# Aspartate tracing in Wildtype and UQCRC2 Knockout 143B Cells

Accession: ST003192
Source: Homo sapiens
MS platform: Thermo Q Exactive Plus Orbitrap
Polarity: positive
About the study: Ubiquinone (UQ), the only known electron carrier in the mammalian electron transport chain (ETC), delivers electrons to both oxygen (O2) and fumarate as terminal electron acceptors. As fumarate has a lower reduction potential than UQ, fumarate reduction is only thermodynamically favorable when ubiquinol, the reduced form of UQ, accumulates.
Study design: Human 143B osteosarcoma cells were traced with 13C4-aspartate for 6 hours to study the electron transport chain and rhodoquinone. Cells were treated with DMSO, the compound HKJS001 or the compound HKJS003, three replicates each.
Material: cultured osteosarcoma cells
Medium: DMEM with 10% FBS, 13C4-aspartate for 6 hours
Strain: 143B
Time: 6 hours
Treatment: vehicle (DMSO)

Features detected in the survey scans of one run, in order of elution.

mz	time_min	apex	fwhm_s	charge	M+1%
304.175	0.10	2.5e4	10	-	-
371.101	0.15	3.0e4	13	-	-
130.065	0.17	3.6e4	6	-	-
158.082	0.17	2.9e4	15	-	-
295.227	0.20	3.0e4	15	-	-
157.097	0.24	3.8e4	34	-	-
114.066	0.24	2.7e4	10	-	-
125.082	0.27	3.3e4	10	-	-
216.152	0.29	7.4e4	16	-	-
331.216	0.29	5.7e4	13	-	-
198.196	0.29	5.4e4	23	-	-
149.074	0.29	4.5e4	20	-	-
210.028	0.32	4.4e4	44	-	-
208.133	0.34	3.9e4	13	-	-
433.254	0.37	4.1e4	26	-	-
161.132	0.37	4.0e4	60	-	-
838.782	0.37	3.9e4	60	-	-
233.173	0.37	3.4e4	23	-	-
848.513	0.39	3.4e4	13	-	-
109.065	0.41	3.9e4	19	-	-
165.991	0.44	5.5e4	69	-	-
173.128	0.44	4.6e4	10	-	-
892.539	0.44	4.5e4	58	-	-
235.205	0.44	3.3e4	19	-	-
316.284	0.46	3.5e4	12	-	-
251.070	0.46	3.3e4	10	-	-
902.813	0.49	4.1e4	32	-	-
810.751	0.49	3.3e4	42	-	-
796.736	0.49	3.0e4	9	-	-
565.352	0.51	3.9e4	18	-	-
192.175	0.51	3.8e4	35	-	-
616.461	0.51	2.7e4	9	-	-
400.243	0.54	5.6e4	70	-	-
210.112	0.54	3.9e4	32	-	-
241.170	0.54	3.7e4	20	-	-
521.327	0.54	3.6e4	38	-	-
408.253	0.54	3.5e4	13	-	-
208.133	0.54	3.4e4	25	-	-
282.191	0.54	3.0e4	12	-	-
212.164	0.54	2.8e4	9	-	-
